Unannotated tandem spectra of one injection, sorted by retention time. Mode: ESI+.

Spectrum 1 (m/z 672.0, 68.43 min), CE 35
mz <- c(653.4, 651.1, 644.3, 640.1, 637.2, 625.0, 613.1, 611.5, 573.2, 524.3, 510.7, 509.4, 431.7, 421.1, 367.2, 365.2, 351.2, 307.3, 293.0, 243.4, 227.0, 195.1)
intensity <- c(855, 677, 396, 706, 797, 338, 1000, 391, 276, 383, 408, 648, 639, 463, 448, 495, 559, 500, 299, 368, 577, 407)

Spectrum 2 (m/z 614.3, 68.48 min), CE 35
mz <- c(600.1, 597.3, 596.2, 581.5, 578.6, 576.3, 568.1, 554.4, 550.5, 538.3, 531.1, 528.5, 510.0, 482.7, 459.1, 450.8, 442.3, 441.3, 409.6, 328.3, 285.4, 283.3)
intensity <- c(190, 214, 1000, 166, 296, 139, 182, 526, 159, 145, 120, 384, 108, 150, 134, 359, 155, 120, 114, 117, 122, 140)

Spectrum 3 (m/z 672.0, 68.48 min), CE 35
mz <- c(655.2, 654.5, 653.6, 635.1, 611.3, 610.7, 597.9, 592.6, 583.5, 582.1, 575.2, 552.3, 551.3, 525.2, 503.1, 482.1, 451.3, 436.3, 374.6, 355.3, 329.2, 273.1)
intensity <- c(201, 645, 134, 514, 268, 286, 1000, 485, 424, 604, 297, 354, 219, 564, 299, 312, 181, 230, 472, 140, 249, 411)

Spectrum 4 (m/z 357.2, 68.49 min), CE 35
mz <- c(350.2, 341.2, 323.4, 317.9, 315.0, 313.2, 271.2, 265.3, 251.2, 135.0)
intensity <- c(48, 1000, 152, 33, 34, 53, 48, 48, 81, 58)

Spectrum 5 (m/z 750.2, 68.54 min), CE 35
mz <- c(731.4, 722.6, 714.1, 696.5, 694.5, 688.4, 675.0, 673.6, 659.6, 652.1, 622.5, 618.6, 609.2, 601.1, 585.7, 567.0, 564.4, 467.5, 441.3, 338.9, 280.2, 253.2)
intensity <- c(614, 1000, 282, 365, 199, 175, 256, 569, 201, 364, 260, 169, 163, 221, 365, 293, 675, 293, 318, 472, 164, 182)

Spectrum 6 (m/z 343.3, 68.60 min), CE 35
mz <- c(325.2, 307.2)
intensity <- c(1000, 40)

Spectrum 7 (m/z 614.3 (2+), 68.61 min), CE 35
mz <- c(597.3, 596.2, 582.9, 581.3, 578.2, 569.3, 561.4, 557.1, 552.6, 543.8, 531.3, 528.5, 510.2, 475.6, 453.6, 449.4, 445.4, 334.5, 329.2, 259.4, 253.0, 227.2)
intensity <- c(1000, 322, 164, 123, 113, 105, 113, 136, 97, 107, 197, 262, 252, 146, 126, 187, 208, 250, 98, 112, 127, 107)

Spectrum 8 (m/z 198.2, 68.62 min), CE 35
mz <- c(180.1, 163.2, 156.1, 152.0, 142.1, 128.0, 125.0, 121.0, 114.0, 110.9, 107.0, 99.9, 97.0, 94.9, 93.0, 85.8, 82.8, 80.9, 78.9, 71.9, 68.9, 66.9)
intensity <- c(346, 136, 200, 222, 172, 235, 251, 566, 465, 304, 517, 321, 808, 494, 359, 239, 1000, 666, 170, 188, 470, 176)

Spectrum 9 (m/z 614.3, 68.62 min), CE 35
mz <- c(608.9, 605.9, 605.2, 604.2, 600.1, 597.1, 596.1, 578.5, 566.1, 565.2, 559.4, 554.0, 527.7, 473.2, 455.5, 442.4, 382.5, 357.3, 316.1, 309.6, 237.2, 221.2)
intensity <- c(221, 330, 178, 212, 309, 538, 1000, 436, 301, 191, 360, 347, 181, 190, 196, 198, 258, 211, 278, 250, 289, 186)

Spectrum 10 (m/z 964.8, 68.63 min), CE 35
mz <- c(947.6, 923.9, 878.4, 857.3, 835.6, 802.2, 717.3, 649.1, 537.7, 517.5)
intensity <- c(1000, 526, 306, 237, 296, 176, 267, 391, 317, 675)

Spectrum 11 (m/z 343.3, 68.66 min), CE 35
mz <- c(325.2, 307.3)
intensity <- c(1000, 36)

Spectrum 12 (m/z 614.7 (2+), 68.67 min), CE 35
mz <- c(979.4, 596.9, 596.0, 582.4, 580.3, 578.5, 556.4, 541.2, 525.6, 524.6, 485.4, 483.3, 450.8, 434.2, 351.3, 326.5, 298.1, 265.0, 255.1, 252.3, 237.2, 210.2)
intensity <- c(191, 716, 1000, 193, 273, 342, 194, 465, 215, 278, 257, 270, 388, 273, 209, 345, 340, 316, 219, 234, 256, 309)

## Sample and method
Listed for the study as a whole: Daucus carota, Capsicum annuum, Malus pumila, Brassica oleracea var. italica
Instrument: LTQ-FT (Thermo Fisher Scientific)
This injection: isolate: KDRI2022_SE62_KP015; organism: Fragaria x ananassa; tissue: fruit
Study: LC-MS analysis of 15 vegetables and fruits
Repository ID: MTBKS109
